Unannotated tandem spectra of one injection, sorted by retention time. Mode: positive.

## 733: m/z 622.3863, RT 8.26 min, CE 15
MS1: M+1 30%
peak_list <- data.frame(productMz = c(621.4153, 622.3867, 622.4216, 622.7104),
  abundance = c(79, 999, 28, 59))

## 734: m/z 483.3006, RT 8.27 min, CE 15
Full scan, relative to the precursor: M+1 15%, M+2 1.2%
peak_list <- data.frame(productMz = c(483.3013),
  abundance = c(999))

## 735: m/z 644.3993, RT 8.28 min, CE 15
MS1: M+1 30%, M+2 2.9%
peak_list <- data.frame(productMz = c(643.3895, 644.3992),
  abundance = c(6, 999))

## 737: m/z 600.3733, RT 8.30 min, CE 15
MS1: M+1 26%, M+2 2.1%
peak_list <- data.frame(productMz = c(579.0204, 600.3738),
  abundance = c(7, 999))

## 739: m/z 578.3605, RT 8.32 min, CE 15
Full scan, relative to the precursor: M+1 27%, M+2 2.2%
peak_list <- data.frame(productMz = c(577.3877, 578.3607, 578.3950, 578.6840),
  abundance = c(30, 999, 17, 113))

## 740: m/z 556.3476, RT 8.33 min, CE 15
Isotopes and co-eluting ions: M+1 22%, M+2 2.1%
peak_list <- data.frame(productMz = c(556.3477),
  abundance = c(999))

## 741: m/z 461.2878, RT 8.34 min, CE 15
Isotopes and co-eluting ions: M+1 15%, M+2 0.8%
peak_list <- data.frame(productMz = c(461.2888, 461.3410),
  abundance = c(999, 6))

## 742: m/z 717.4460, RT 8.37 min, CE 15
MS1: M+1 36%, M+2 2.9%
peak_list <- data.frame(productMz = c(651.4069, 717.4468),
  abundance = c(8, 999))

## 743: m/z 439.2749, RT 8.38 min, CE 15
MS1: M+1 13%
peak_list <- data.frame(productMz = c(101.0589, 171.1493, 189.1153, 224.1182, 289.1590, 382.1539, 393.2612, 439.2755),
  abundance = c(6, 6, 8, 7, 6, 6, 8, 999))

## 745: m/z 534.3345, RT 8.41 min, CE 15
peak_list <- data.frame(productMz = c(533.3631, 534.3344, 534.3682, 534.6573),
  abundance = c(24, 999, 14, 162))

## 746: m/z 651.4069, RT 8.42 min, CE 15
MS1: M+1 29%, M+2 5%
peak_list <- data.frame(productMz = c(651.4068, 651.7351),
  abundance = c(999, 21))

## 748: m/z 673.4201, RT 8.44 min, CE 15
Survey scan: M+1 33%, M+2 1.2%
peak_list <- data.frame(productMz = c(673.4210, 673.4585, 673.6656),
  abundance = c(999, 7, 5))

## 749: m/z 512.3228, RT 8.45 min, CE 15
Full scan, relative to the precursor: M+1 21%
peak_list <- data.frame(productMz = c(457.2291, 512.3223),
  abundance = c(19, 999))

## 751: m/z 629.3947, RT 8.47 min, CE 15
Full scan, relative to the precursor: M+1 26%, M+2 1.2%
peak_list <- data.frame(productMz = c(628.3835, 629.3944),
  abundance = c(7, 999))

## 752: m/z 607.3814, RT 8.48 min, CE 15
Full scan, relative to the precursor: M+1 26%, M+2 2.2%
peak_list <- data.frame(productMz = c(607.3814, 607.7069),
  abundance = c(999, 7))

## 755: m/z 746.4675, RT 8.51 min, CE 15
peak_list <- data.frame(productMz = c(745.4573, 746.4669),
  abundance = c(6, 999))

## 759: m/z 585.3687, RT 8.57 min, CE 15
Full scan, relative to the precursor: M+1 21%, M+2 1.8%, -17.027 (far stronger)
peak_list <- data.frame(productMz = c(584.3612, 585.3691),
  abundance = c(6, 999))

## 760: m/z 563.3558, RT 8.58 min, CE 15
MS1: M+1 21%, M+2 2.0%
peak_list <- data.frame(productMz = c(104.1069, 146.9814, 383.2569, 463.2201, 507.2462, 508.2493, 563.3558),
  abundance = c(38, 8, 6, 7, 194, 23, 999))

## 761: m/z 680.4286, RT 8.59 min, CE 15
peak_list <- data.frame(productMz = c(679.4567, 680.4293, 680.4633, 680.7528),
  abundance = c(100, 999, 40, 30))

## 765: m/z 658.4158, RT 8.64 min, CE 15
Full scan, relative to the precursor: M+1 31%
peak_list <- data.frame(productMz = c(658.4160),
  abundance = c(999))

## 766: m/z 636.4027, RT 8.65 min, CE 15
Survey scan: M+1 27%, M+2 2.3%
peak_list <- data.frame(productMz = c(635.4316, 636.4031, 636.4377, 636.7279),
  abundance = c(62, 999, 26, 22))

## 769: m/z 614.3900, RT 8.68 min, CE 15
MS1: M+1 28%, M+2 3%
peak_list <- data.frame(productMz = c(614.3899),
  abundance = c(999))

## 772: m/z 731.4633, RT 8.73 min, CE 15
peak_list <- data.frame(productMz = c(184.0733, 731.4630),
  abundance = c(9, 999))

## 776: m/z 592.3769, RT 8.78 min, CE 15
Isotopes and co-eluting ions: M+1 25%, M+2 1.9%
peak_list <- data.frame(productMz = c(591.4058, 592.3769, 592.4129, 592.7006),
  abundance = c(13, 999, 9, 80))

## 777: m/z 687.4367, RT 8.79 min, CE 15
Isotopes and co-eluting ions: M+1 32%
peak_list <- data.frame(productMz = c(686.0916, 686.4242, 687.4361),
  abundance = c(6, 9, 999))

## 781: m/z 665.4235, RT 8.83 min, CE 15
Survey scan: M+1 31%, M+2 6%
peak_list <- data.frame(productMz = c(665.4238),
  abundance = c(999))

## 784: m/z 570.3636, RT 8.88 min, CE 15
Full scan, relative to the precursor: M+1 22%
peak_list <- data.frame(productMz = c(86.0965, 104.1069, 125.0003, 184.0729, 570.3628),
  abundance = c(8, 16, 9, 57, 999))

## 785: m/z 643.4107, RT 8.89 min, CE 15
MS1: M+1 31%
peak_list <- data.frame(productMz = c(642.0663, 643.4104),
  abundance = c(6, 999))

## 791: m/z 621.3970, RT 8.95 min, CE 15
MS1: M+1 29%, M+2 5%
peak_list <- data.frame(productMz = c(621.3973),
  abundance = c(999))

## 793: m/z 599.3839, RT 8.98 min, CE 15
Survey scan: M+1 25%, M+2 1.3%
peak_list <- data.frame(productMz = c(598.0413, 598.3785, 599.3839),
  abundance = c(6, 6, 999))

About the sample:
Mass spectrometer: Waters SYNAPT G2-S
